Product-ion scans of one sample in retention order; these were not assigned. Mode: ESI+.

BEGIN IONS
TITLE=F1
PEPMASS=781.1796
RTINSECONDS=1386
73.047 4
223.064 4
355.070 5
356.071 4
357.069 5
371.102 5
372.102 3
373.100 6
447.119 3
781.187 100
END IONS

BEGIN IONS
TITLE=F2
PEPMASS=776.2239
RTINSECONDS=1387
73.047 27
223.064 46
281.051 26
299.062 26
355.070 100
356.070 33
371.101 84
372.102 29
445.120 40
776.232 29
END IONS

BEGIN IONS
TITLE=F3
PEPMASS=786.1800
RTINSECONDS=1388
783.187 74
784.188 100
786.184 18
END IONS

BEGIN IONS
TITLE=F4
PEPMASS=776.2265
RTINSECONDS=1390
73.047 29
223.064 44
281.052 30
299.062 26
355.071 100
356.072 30
371.102 83
429.090 24
445.121 43
776.232 32
END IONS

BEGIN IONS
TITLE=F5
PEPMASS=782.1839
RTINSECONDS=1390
73.047 3
356.071 4
357.070 4
358.070 3
372.103 2
373.100 4
374.101 2
779.232 2
780.230 3
782.190 100
END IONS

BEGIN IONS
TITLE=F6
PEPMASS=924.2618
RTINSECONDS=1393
223.065 23
355.071 100
356.072 31
357.069 19
359.029 19
371.102 84
372.104 24
429.089 51
445.122 35
924.269 39
END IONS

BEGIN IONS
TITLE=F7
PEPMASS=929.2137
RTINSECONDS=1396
355.071 16
356.071 11
357.069 11
371.101 12
372.102 8
373.101 10
431.086 8
926.267 14
927.270 16
929.226 100
END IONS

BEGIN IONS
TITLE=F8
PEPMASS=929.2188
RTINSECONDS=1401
355.070 20
356.070 10
357.068 12
371.102 16
372.102 10
373.100 12
430.090 10
926.269 13
927.266 14
929.224 100
END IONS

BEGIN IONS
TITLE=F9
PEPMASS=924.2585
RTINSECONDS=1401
299.063 20
355.070 100
356.070 38
357.068 22
371.101 86
372.102 27
429.089 59
430.089 24
445.120 37
924.272 37
END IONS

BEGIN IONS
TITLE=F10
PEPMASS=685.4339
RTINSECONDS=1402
665.459 5
685.435 100
END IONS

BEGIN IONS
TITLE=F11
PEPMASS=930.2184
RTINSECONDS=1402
355.071 7
356.071 6
357.069 8
372.103 8
373.102 7
431.090 8
447.116 5
927.271 9
928.271 6
930.227 100
END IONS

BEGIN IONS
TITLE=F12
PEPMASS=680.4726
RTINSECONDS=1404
495.266 38
496.272 14
551.329 49
552.331 18
607.393 31
608.395 13
609.403 5
663.453 100
664.458 41
665.462 10
END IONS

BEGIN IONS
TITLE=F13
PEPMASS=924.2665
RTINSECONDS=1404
223.064 23
299.062 21
355.070 100
356.071 39
357.067 21
371.102 86
372.102 31
429.089 50
445.121 36
924.269 35
END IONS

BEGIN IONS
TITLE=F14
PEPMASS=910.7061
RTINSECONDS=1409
85.101 2
141.164 5
149.024 21
167.034 12
307.190 2
329.172 2
447.347 18
448.351 6
469.329 100
470.332 6
END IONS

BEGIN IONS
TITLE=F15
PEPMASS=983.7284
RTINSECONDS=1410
469.328 25
470.332 10
537.317 5
537.396 100
538.321 2
538.398 32
539.399 9
915.670 2
END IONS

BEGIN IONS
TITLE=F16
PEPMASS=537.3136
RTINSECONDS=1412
90.977 3
329.173 5
469.329 100
470.334 27
471.332 4
END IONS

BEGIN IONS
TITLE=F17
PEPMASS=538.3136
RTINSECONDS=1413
90.976 7
189.016 5
469.329 100
470.333 36
END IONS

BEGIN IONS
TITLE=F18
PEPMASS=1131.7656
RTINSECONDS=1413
469.331 69
470.334 17
663.457 5
664.454 12
665.467 7
685.436 100
686.442 48
687.445 13
1131.779 23
END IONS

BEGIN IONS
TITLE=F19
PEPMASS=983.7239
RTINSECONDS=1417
469.329 10
470.333 3
537.395 100
538.399 33
539.398 8
END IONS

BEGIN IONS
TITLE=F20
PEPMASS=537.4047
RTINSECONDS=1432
469.330 100
470.334 41
END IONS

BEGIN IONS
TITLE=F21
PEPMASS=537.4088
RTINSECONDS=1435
64.978 26
469.328 100
END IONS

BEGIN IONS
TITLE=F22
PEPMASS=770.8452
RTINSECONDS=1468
90.976 26
158.964 24
226.952 100
294.939 6
362.927 22
430.914 26
498.902 23
566.889 15
634.876 14
702.863 8
END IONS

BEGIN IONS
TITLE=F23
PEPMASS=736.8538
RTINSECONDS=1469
90.976 48
158.964 34
226.952 100
262.922 7
288.923 6
362.928 30
430.914 29
498.903 11
566.891 7
602.866 7
END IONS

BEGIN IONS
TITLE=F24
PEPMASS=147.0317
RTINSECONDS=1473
62.929 41
62.982 18
64.927 27
78.997 18
80.993 30
99.003 27
100.999 30
106.004 31
121.966 19
124.015 100
END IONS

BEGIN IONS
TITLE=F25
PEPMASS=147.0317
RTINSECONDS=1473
60.986 10
62.929 22
64.927 19
80.993 14
99.003 12
100.999 14
106.004 33
121.966 17
123.964 13
124.015 100
END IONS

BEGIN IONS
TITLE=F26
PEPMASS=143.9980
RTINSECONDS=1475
60.986 22
62.929 75
64.927 21
78.997 23
80.993 28
99.003 24
100.999 29
106.005 33
121.966 36
124.015 100
END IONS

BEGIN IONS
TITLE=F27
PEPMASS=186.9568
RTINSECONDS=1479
57.935 75
58.943 38
59.930 51
60.938 34
116.972 100
117.980 82
118.968 63
119.975 63
126.968 41
128.963 27
END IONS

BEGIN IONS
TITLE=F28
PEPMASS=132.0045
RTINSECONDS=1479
57.935 66
59.930 31
88.004 64
89.002 22
97.010 100
98.007 41
106.015 52
107.013 21
115.964 30
116.972 30
END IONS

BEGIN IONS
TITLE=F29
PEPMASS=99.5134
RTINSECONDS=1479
55.935 5
56.965 100
57.935 24
59.930 9
61.007 9
70.013 17
79.018 40
88.023 68
97.009 6
97.028 26
END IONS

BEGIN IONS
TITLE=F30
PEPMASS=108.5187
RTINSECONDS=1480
55.934 20
57.935 100
72.937 22
78.999 15
87.004 64
88.004 67
96.010 30
97.010 86
99.948 26
106.015 33
END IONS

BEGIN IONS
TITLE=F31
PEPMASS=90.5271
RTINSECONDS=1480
55.934 25
57.935 100
59.930 51
61.928 7
71.029 5
72.937 15
74.937 3
80.035 4
87.004 9
88.004 8
END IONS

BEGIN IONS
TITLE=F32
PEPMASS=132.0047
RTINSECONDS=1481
57.935 53
59.930 25
88.004 70
89.002 28
97.010 100
98.007 42
106.015 46
107.013 18
115.964 28
116.972 29
END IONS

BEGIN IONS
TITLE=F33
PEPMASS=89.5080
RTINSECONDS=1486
53.939 8
55.934 100
56.934 3
57.934 14
59.930 6
70.941 3
72.937 79
77.998 7
81.937 7
87.004 51
END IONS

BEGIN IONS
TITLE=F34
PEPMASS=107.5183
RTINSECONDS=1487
55.934 34
72.937 33
77.999 21
81.937 6
82.997 3
86.006 8
87.004 100
90.948 18
96.009 46
99.948 39
END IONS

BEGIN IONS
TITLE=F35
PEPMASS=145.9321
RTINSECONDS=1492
60.986 25
62.982 17
78.997 23
80.993 33
82.989 18
99.003 25
100.999 23
106.004 40
122.019 23
124.015 100
END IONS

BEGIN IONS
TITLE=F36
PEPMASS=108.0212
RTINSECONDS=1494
55.934 35
72.937 34
77.999 15
81.937 5
86.006 8
87.004 100
90.948 18
95.012 4
96.009 58
99.948 41
END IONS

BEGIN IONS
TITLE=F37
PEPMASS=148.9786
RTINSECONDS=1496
60.987 18
62.982 18
64.978 14
78.997 19
80.993 36
82.989 16
99.003 28
100.999 31
106.004 34
124.015 100
END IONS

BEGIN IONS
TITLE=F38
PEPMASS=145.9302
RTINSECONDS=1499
60.986 28
62.982 20
78.997 22
80.993 36
82.988 18
99.003 35
100.999 25
106.004 32
122.020 19
124.015 100
END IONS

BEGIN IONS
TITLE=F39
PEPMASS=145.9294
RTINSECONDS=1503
60.987 24
62.982 22
78.997 28
80.993 46
90.988 21
99.003 39
100.999 24
106.005 41
122.020 26
124.015 100
END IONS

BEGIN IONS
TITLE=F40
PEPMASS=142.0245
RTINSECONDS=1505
55.934 36
56.942 100
67.935 18
72.937 19
90.948 9
97.969 18
104.009 9
113.965 9
118.943 11
122.020 13
END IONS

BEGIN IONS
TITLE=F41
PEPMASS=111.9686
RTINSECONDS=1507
55.934 44
57.935 11
72.937 62
77.999 10
87.004 100
90.948 36
96.009 61
97.009 10
99.948 43
108.958 11
END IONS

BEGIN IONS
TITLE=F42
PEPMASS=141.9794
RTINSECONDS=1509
55.934 23
56.942 100
67.935 13
72.937 19
78.997 7
97.968 18
104.009 8
113.964 7
118.943 6
122.020 11
END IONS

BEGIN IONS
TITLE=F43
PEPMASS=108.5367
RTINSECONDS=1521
55.934 40
72.937 40
77.999 12
86.007 9
87.004 100
90.948 25
95.012 6
96.009 64
99.948 43
100.944 7
END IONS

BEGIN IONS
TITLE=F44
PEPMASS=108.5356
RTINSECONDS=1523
55.934 43
72.937 45
77.998 16
86.006 11
87.004 100
90.948 26
96.009 73
99.948 55
105.015 6
106.016 7
END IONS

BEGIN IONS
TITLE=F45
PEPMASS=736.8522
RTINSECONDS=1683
90.977 45
158.964 34
226.952 100
294.940 7
362.927 31
430.914 35
498.901 11
566.889 11
634.876 7
702.864 7
END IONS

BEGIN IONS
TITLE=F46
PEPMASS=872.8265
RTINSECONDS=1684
90.977 43
158.964 39
226.951 100
362.927 25
430.914 40
498.901 16
566.888 14
634.874 12
702.863 9
770.848 8
END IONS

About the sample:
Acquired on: impact II
Sample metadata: run type: standard; dose: High concentration; method: reversed-phase, positive mode; material: standard mixture of 134 endogenous metabolites
Study: MetaboLights MTBLS1572 - GNPS Comparison of Full-Scan, Data-Dependent, and Data-Independent Acquisition Modes in Liquid Chromatography-Mass Spectrometry Based Untargeted Metabolomics.
Keywords: GNPS Metabolomics MetaboLights
